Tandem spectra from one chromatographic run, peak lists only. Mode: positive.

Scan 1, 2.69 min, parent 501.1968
mz,intensity
129.0991,7
136.0757,5
173.1257,5
199.0927,5
261.1353,6
263.0518,7
307.0795,14
325.0956,9
331.1623,5
349.1843,12
351.1048,16
369.1145,7
393.2086,41
394.2122,9
395.1331,9
413.1404,8
457.1693,6
501.1992,100

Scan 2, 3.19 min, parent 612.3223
mz,intensity
86.0960,47
110.0695,29
129.1003,11
187.1064,18
197.1312,16
199.1801,100
200.1812,15
209.0986,13
227.1742,27
242.1506,14
243.1329,9
252.1088,11
277.0889,10
323.1415,11
339.1467,12
342.2007,34
525.2377,11
582.2969,9

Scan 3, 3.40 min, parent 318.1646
mz,intensity
89.0584,84
133.0849,74
316.1559,100

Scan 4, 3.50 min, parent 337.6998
mz,intensity
89.0591,89
133.0852,100
144.0778,20
145.0164,44
163.0266,22
175.1169,21
177.1156,49
189.0441,53
207.0582,30
233.0670,49
251.0824,37
277.0974,34
315.1518,28

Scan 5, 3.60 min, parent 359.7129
mz,intensity
73.0300,20
89.0594,100
133.0835,79
163.0363,34
177.1129,47
240.1105,17

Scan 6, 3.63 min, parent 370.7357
mz,intensity
73.0294,17
80.0540,11
87.0462,10
89.0595,100
90.0610,5
97.1023,5
102.0681,13
111.0719,6
124.0799,6
133.0851,81
134.0910,7
146.0941,6
166.0849,6
177.1133,20
181.0425,6
198.0415,8

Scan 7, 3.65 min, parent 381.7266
mz,intensity
89.0597,100
102.0666,15
120.0790,8
124.0812,8
133.0851,78
134.0886,8
144.0777,7
145.0807,5
161.0638,6
163.0292,9
177.1126,29
207.0532,6
221.1348,8
233.0710,10
240.1127,9
277.0965,13
331.1718,9
368.2017,5

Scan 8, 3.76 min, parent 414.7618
mz,intensity
73.0295,14
80.0540,11
87.0427,7
89.0596,100
102.0678,20
120.0790,4
124.0808,10
131.0698,4
133.0853,95
134.0906,7
146.0912,4
175.0947,5
177.1111,46
178.1161,4

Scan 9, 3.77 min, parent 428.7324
mz,intensity
89.0594,37
90.0622,2
120.0830,2
122.0635,3
133.0851,36
134.0899,4
144.0765,9
166.0892,2
177.1109,13
178.1150,4
199.0918,2
221.1391,5
375.1948,4
391.1892,3
425.7224,5
426.2263,3
427.2242,4
428.7315,100

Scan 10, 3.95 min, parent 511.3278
mz,intensity
80.0547,7
89.0598,73
90.0637,5
102.0670,8
124.0799,7
131.0708,7
133.0851,100
134.0890,4
144.0766,27
155.0967,7
166.0895,16
177.1113,61
188.1028,6
221.1375,13
265.1646,4
287.1447,4
479.2486,4

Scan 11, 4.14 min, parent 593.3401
mz,intensity
344.1724,9
345.1807,52
346.1840,9
470.2654,100
471.2681,25

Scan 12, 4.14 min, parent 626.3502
mz,intensity
89.0604,8
133.0854,10
144.0765,7
166.0893,6
177.1113,7
344.1718,6
468.2503,16
469.2520,5
478.9900,3
541.0083,6
542.0130,3
593.3320,13
594.3398,6
622.0270,3
623.0319,59
624.0358,17
626.3488,100

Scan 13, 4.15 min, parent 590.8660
mz,intensity
166.0858,5
344.1729,9
345.1811,59
346.1847,5
470.2650,100
471.2679,10

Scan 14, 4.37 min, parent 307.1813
mz,intensity
91.0539,26
121.0642,100
122.0678,12
185.1063,5
307.1810,45

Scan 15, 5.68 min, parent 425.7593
mz,intensity
136.9213,100
154.9311,63
172.9422,47
190.9533,19
243.1608,5
261.1712,5
305.1075,43
323.1203,55
324.1245,5
341.1298,92
342.1328,4
359.1391,19

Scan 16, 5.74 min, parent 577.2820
mz,intensity
142.9377,30
311.1265,100
312.1298,15
313.1230,6

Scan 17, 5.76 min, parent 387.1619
mz,intensity
136.9211,100
154.9317,66
172.9424,33
190.9528,15
243.1638,6
272.8372,4
305.1086,20
323.1192,22
324.1222,4
341.1295,31
359.1393,10

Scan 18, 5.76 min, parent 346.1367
mz,intensity
136.9212,100
138.9175,6
154.9311,77
156.9288,4
172.9422,46
190.9533,17
225.1513,5
243.1644,5
323.1204,6
341.1300,8

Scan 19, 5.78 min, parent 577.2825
mz,intensity
142.9384,19
311.1253,100
312.1280,15
313.1248,6
329.1359,5

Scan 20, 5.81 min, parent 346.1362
mz,intensity
136.9216,100
154.9310,67
172.9428,22
190.9529,8
305.1064,7
323.1230,6
341.1273,9

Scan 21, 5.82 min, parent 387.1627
mz,intensity
136.9216,100
138.9168,4
154.9317,57
172.9425,34
190.9524,18
305.1088,15
323.1202,21
341.1292,22
342.1320,4
359.1408,6

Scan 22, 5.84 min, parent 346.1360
mz,intensity
136.9210,100
138.9196,5
154.9313,79
172.9423,55
174.9458,5
190.9533,18
243.1622,4
261.1746,8
323.1183,13
341.1306,15

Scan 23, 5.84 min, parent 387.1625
mz,intensity
136.9216,100
138.9162,5
154.9316,60
156.9277,6
172.9415,36
190.9527,19
192.8795,5
243.1641,4
305.1090,19
323.1178,16
341.1322,32
342.1317,5
359.1414,10

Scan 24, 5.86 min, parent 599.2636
mz,intensity
142.9386,19
311.1260,100
312.1288,19
313.1232,11
599.2618,7

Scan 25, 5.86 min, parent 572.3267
mz,intensity
120.9557,43
133.0851,5
136.9198,5
142.9378,33
289.1431,97
290.1466,15
291.1435,9
311.1249,100
481.2587,5
493.3064,6
522.3102,68
522.8118,40
523.3112,13
523.8137,5
570.2657,8

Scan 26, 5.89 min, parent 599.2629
mz,intensity
142.9378,20
311.1265,100
312.1301,24
313.1241,12
329.1363,5
599.2612,8

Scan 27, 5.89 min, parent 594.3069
mz,intensity
142.9378,17
311.1260,100
312.1294,14
313.1250,7
329.1353,6
544.3212,26
544.8222,13
545.3228,5

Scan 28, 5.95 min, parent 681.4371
mz,intensity
293.2193,7
415.2819,100
416.2847,27
433.2921,10
632.3770,7
632.8773,4

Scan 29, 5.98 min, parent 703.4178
mz,intensity
133.0852,5
142.9382,7
311.1266,100
312.1280,15
313.1230,7
329.1357,6
654.3864,14
654.8907,9
703.4093,5

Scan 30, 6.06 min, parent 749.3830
mz,intensity
133.0844,4
277.2212,2
311.1245,10
312.1372,2
437.1916,3
599.2848,2
607.3868,5
669.4193,17
670.4230,7
698.9155,3
729.4066,3
731.3699,3
733.3798,4
749.3833,100

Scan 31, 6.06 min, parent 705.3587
mz,intensity
277.2178,8
279.2296,11
311.1225,33
314.8758,5
361.2348,9
383.3278,6
447.0371,9
465.0567,8
563.3506,9
625.3945,19
626.3874,9
654.3807,15
655.3897,8
685.3801,8
687.3477,7
705.3558,100

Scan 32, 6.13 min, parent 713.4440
mz,intensity
133.0848,1
713.4442,100

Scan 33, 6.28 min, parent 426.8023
mz,intensity
90.0549,52
183.1743,9
223.1350,13
241.1463,20
259.1553,21
266.1788,66
272.2200,11
284.1898,100
285.1903,9
302.2004,70
303.2051,14
310.1691,67
311.1728,15
320.2076,13
328.1786,94
329.1826,13
346.1882,24
399.2158,8

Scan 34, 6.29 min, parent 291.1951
mz,intensity
84.9604,7
90.0569,8
95.0850,12
112.0366,15
146.0126,9
164.0265,9
217.0473,12
223.1355,28
235.0606,13
241.1451,23
243.1608,9
259.1591,31
261.1740,9
266.1780,64
267.1821,8
277.1690,11
284.1885,100
285.1926,10

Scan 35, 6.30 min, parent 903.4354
mz,intensity
89.0597,1
133.0851,3
177.1121,2
277.2144,2
801.4985,6
802.5002,26
803.5032,15
804.5042,3
823.5408,2
903.4349,100

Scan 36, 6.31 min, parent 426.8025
mz,intensity
90.0550,53
223.1376,16
241.1461,13
259.1573,21
266.1783,69
272.2240,14
277.1667,7
284.1881,94
285.1936,21
302.2001,60
303.2047,10
310.1686,80
311.1710,14
320.2119,11
328.1797,100
329.1811,14
346.1894,39
399.2164,15

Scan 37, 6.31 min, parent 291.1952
mz,intensity
90.0551,14
112.0363,7
128.0013,7
142.9874,9
223.1366,19
225.1489,8
235.0624,6
239.1349,6
241.1490,19
243.1636,7
254.2135,5
259.1577,27
264.1629,7
266.1778,77
267.1783,5
277.1728,10
284.1895,100
285.1912,11

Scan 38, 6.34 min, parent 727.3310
mz,intensity
89.0591,1
133.0846,1
277.2148,2
313.2759,2
607.3831,1
625.3912,1
626.3958,2
627.4006,4
628.4055,1
727.3308,100

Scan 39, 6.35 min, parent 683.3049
mz,intensity
89.0614,1
133.0854,2
165.0897,1
233.1898,1
277.2144,2
345.0537,1
417.2566,1
563.3542,1
581.3758,1
583.3798,1
632.3770,1
632.8766,1
680.4081,1
683.3044,100

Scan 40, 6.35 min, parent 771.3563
mz,intensity
89.0621,1
133.0857,1
277.2167,1
278.2204,1
651.4094,1
669.4183,3
670.4204,4
671.4259,5
672.4244,1
771.3573,100

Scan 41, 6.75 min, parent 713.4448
mz,intensity
133.0851,1
713.4442,100

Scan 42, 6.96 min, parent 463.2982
mz,intensity
111.0391,1
127.0352,1
142.0577,1
165.0885,1
171.0621,1
199.0953,1
241.1003,1
337.1632,3
341.2137,1
342.2100,1
345.2378,3
379.2063,1
397.2489,1
415.2593,1
419.2480,1
451.2323,1
451.2689,1
463.3025,100

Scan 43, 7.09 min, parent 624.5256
mz,intensity
321.2395,20
322.2422,6
323.2545,100
324.2584,19
540.0056,7
622.0278,56

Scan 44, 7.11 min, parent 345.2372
mz,intensity
343.2207,42
345.2358,100

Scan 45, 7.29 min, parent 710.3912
mz,intensity
89.0614,1
130.0323,1
132.0272,1
133.0854,1
165.0898,1
174.0564,1
233.1876,1
277.2162,2
321.2409,2
337.2063,1
343.2249,1
355.2207,1
410.3007,2
651.4061,1
652.4067,1
707.4413,2
708.4479,1
710.3904,100

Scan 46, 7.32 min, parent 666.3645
mz,intensity
133.0839,1
233.1937,1
234.1923,1
277.2153,2
343.2207,14
344.2242,3
607.3881,2
608.3915,1
663.4370,1
664.4639,1
666.3648,100

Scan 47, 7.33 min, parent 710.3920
mz,intensity
133.0861,2
177.1097,1
198.0380,1
210.1156,1
244.1650,1
277.2159,2
321.2424,2
343.2194,1
355.2186,1
373.2247,2
411.2475,1
651.4142,2
652.4187,1
657.4426,2
707.4373,2
708.4874,1
710.3913,100

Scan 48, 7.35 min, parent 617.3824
mz,intensity
86.0069,17
130.0319,29
165.0908,32
174.0582,29
218.0836,19
233.1895,42
277.2169,41
321.2401,85
393.9700,28
413.9736,23
415.9730,17
455.9843,15
475.9961,18
477.9894,38
540.0058,100
558.0170,29
615.3207,17
617.3793,19

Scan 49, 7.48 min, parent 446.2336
mz,intensity
109.0442,4
233.1927,3
334.1122,2
387.2506,4
443.3319,5
444.3395,3
446.2334,100

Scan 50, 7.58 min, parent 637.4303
mz,intensity
133.0863,3
156.0757,4
215.0872,3
313.2765,3
323.1949,2
331.1764,3
361.2430,2
637.4287,100

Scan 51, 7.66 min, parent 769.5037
mz,intensity
89.0608,2
133.0837,2
184.0740,2
357.1786,2
508.5087,1
769.5042,100

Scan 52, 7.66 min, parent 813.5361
mz,intensity
89.0617,1
102.0663,1
128.9533,2
133.0854,2
177.1109,1
357.1841,1
372.2527,1
552.5273,3
810.5650,2
813.5345,100

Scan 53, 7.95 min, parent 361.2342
mz,intensity
119.0177,3
319.1913,16
335.1921,3
337.2039,19
338.2155,4
355.2124,3
361.2343,100

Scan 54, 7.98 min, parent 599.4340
mz,intensity
319.1941,56
320.1989,13
337.2046,100
338.2084,19
355.2148,6

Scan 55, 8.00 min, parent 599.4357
mz,intensity
319.1942,54
320.2000,12
325.2125,7
337.2053,100
338.2089,16
339.2104,6
355.2183,7

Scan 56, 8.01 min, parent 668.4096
mz,intensity
87.0443,5
89.0610,8
133.0848,6
175.1337,4
325.2158,7
326.2157,5
371.2392,4
668.4133,100

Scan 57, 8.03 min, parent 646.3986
mz,intensity
133.0853,5
337.2060,4
646.3986,100

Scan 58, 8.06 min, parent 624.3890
mz,intensity
477.9893,5
540.0057,12
558.0174,4
622.0288,100

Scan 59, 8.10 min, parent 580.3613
mz,intensity
519.2642,8
580.3582,100

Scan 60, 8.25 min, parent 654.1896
mz,intensity
164.9286,4
177.1105,7
494.1512,12
495.1523,7
496.1395,10
522.1441,9
523.1462,6
594.1680,100
595.1688,43
596.1635,52
597.1678,12
652.1898,5
654.1971,4

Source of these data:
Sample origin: Homo sapiens
Acquired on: maXis
Preparation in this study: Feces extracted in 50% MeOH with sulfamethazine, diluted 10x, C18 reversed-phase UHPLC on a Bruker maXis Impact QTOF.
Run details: method: C18 RP-UHPLC, Bruker maXis Impact; material: feces; treatment: with buffer; extract: 50% methanol; clinical group: HIV infection with opioid and methamphetamine addiction
Study: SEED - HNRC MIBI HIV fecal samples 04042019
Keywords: CMI, SEED, HIV, fecal, Human
Accession: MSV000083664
